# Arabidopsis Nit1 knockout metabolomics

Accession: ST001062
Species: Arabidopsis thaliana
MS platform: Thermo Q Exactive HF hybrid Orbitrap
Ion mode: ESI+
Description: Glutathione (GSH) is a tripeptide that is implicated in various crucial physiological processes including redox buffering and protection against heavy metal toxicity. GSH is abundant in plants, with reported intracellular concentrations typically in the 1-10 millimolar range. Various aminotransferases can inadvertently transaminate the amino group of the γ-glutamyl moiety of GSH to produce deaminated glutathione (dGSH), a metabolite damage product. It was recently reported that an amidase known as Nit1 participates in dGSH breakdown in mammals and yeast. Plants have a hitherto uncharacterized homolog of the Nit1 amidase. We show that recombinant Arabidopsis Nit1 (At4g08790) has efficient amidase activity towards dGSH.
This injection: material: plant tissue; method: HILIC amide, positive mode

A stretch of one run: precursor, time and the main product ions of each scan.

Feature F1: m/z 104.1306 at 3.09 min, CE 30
{"ms2": [[58.0654, 8], [60.0810, 100]]}

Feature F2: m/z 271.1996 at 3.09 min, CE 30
{"ms2": [[104.1071, 100], [105.1105, 84]]}

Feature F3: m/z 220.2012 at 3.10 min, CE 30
{"ms2": [[90.0549, 95], [95.0492, 76], [141.0005, 100]]}

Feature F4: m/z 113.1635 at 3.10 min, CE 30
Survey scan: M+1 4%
{"ms2": [[66.1155, 1], [69.1374, 25], [113.1636, 100]]}

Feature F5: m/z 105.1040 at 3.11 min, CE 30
{"ms2": [[59.0688, 9], [60.0811, 72], [61.0844, 100]]}

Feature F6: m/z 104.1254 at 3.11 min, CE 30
{"ms2": [[58.0655, 9], [60.0811, 100]]}

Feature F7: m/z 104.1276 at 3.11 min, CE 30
{"ms2": [[58.0655, 8], [60.0811, 100]]}

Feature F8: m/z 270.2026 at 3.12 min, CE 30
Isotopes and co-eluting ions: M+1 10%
{"ms2": [[104.1071, 100]]}

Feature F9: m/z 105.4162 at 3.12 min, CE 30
{"ms2": [[59.0686, 8], [60.0811, 78], [61.0844, 100]]}

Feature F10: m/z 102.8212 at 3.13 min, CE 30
{"ms2": [[55.0546, 5], [61.0109, 100]]}

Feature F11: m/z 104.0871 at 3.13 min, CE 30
{"ms2": [[58.0655, 8], [60.0811, 100]]}

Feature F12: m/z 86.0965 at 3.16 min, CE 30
{"ms2": [[69.0700, 7], [86.0965, 100]]}

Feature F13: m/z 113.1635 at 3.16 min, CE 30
{"ms2": [[51.9863, 46], [67.0542, 100], [69.0337, 57], [70.0290, 84], [96.0076, 53]]}

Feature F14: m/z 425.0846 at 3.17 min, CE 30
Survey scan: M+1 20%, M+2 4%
{"ms2": [[86.0966, 27], [184.0742, 23], [367.1370, 28], [396.9150, 5], [425.0855, 100]]}

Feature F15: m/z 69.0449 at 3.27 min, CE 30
{"ms2": [[69.0448, 100]]}

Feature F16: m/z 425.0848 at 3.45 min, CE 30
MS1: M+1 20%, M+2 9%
{"ms2": [[103.0152, 3], [111.0310, 3], [184.0738, 5], [367.1390, 6], [425.0858, 100]]}

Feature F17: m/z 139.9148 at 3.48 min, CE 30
{"ms2": [[70.0652, 36], [94.0647, 80], [96.0645, 38], [122.0432, 100], [125.0233, 38]]}

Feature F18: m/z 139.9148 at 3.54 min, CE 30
{"ms2": [[83.9420, 39], [94.0651, 95], [112.0758, 94], [122.0430, 98], [125.0231, 100]]}

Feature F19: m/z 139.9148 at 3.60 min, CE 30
{"ms2": [[70.9570, 54], [100.9788, 50], [125.0235, 100]]}

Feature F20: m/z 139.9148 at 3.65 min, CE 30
{"ms2": [[53.3923, 84], [56.2466, 100], [71.4497, 98], [78.3710, 90], [92.3130, 96], [92.8873, 85]]}

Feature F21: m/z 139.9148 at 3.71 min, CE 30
{"ms2": [[53.6846, 90], [57.6510, 84], [62.5436, 100], [74.3104, 93], [80.4594, 88]]}

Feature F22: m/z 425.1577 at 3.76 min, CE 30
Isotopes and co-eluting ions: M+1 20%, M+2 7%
{"ms2": [[184.0732, 3], [214.1916, 8], [425.1573, 100]]}

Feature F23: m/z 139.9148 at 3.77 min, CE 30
{"ms2": [[55.0183, 48], [57.0387, 52], [94.0652, 58], [112.0476, 100], [112.0759, 88], [122.0236, 50], [122.0512, 56], [125.0237, 79], [134.0623, 50]]}

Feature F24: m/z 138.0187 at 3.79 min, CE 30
{"ms2": [[94.0652, 100], [120.0445, 95]]}

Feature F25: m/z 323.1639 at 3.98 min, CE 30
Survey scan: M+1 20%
{"ms2": [[84.0809, 100], [164.0741, 66], [323.1637, 52]]}

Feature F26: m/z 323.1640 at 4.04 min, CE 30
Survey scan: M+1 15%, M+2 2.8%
{"ms2": [[84.0808, 100], [164.0740, 61], [323.1634, 43]]}

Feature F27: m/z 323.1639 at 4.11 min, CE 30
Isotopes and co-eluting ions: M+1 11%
{"ms2": [[84.0809, 100], [164.0740, 60], [323.1635, 48]]}

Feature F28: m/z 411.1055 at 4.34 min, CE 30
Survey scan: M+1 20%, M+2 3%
{"ms2": [[110.0600, 16], [184.0737, 20], [249.1099, 18], [351.1183, 6], [411.1077, 100]]}

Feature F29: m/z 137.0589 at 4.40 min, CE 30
{"ms2": [[120.0395, 100]]}

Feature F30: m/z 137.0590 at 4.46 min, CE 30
{"ms2": [[95.0436, 44], [120.0395, 100]]}

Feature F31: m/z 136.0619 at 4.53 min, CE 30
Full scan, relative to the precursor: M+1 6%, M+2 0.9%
{"ms2": [[119.0355, 2], [136.0619, 100]]}

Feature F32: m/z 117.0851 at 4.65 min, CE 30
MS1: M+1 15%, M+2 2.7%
{"ms2": [[71.0492, 3], [75.0633, 1], [89.0902, 9], [107.1007, 2], [117.0851, 100]]}

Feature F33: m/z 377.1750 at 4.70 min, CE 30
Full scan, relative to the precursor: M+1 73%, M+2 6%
{"ms2": [[117.0852, 100]]}

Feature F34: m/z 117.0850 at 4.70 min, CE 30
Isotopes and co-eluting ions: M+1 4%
{"ms2": [[75.0633, 1], [89.0901, 10], [117.0851, 100]]}

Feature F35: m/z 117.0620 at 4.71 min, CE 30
{"ms2": [[75.0632, 16], [89.0903, 100]]}

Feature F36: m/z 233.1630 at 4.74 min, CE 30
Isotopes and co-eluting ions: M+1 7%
{"ms2": [[117.0851, 100]]}

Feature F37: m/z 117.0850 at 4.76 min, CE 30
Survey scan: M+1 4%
{"ms2": [[51.0344, 1], [75.0634, 1], [81.0024, 1], [89.0902, 10], [117.0851, 100]]}

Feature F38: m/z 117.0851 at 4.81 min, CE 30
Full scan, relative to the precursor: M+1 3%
{"ms2": [[75.0638, 1], [89.0901, 10], [107.1007, 1], [117.0851, 100]]}

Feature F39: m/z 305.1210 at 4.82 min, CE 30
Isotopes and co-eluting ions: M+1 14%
{"ms2": [[143.0681, 1], [305.1209, 100]]}

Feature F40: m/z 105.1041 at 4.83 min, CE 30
{"ms2": [[58.0654, 6], [59.0687, 7], [60.0810, 73], [61.0844, 100]]}

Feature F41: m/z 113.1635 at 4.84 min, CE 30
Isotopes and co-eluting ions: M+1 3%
{"ms2": [[67.0545, 100], [70.0289, 81], [70.0650, 69], [81.9072, 65], [95.0497, 70], [95.0611, 61], [96.0441, 74], [108.9215, 54]]}

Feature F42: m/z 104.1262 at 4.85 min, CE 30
{"ms2": [[58.0655, 7], [60.0811, 100]]}

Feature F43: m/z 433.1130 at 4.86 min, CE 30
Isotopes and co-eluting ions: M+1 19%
{"ms2": [[287.0551, 100]]}

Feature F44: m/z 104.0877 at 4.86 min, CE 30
{"ms2": [[58.0654, 7], [60.0811, 100]]}

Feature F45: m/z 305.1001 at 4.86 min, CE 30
{"ms2": [[143.0682, 100]]}

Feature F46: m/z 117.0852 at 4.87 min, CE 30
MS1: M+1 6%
{"ms2": [[72.8981, 1], [75.0632, 1], [89.0901, 9], [107.1010, 1], [117.0851, 100]]}

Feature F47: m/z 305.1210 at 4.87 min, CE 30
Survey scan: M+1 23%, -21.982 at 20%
{"ms2": [[143.0684, 2], [305.1211, 100]]}

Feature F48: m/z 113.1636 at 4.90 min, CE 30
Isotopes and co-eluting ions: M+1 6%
{"ms2": [[61.0927, 59], [70.0290, 89], [70.0653, 100], [96.0443, 61]]}

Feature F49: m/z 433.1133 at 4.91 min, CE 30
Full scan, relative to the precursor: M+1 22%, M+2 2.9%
{"ms2": [[287.0550, 100]]}

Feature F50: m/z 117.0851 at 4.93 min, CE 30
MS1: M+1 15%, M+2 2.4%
{"ms2": [[59.0494, 1], [75.0632, 1], [89.0902, 9], [107.1013, 2], [117.0851, 100]]}

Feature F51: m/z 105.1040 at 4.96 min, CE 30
{"ms2": [[58.0654, 5], [59.0688, 7], [60.0811, 74], [61.0788, 13], [61.0844, 100]]}
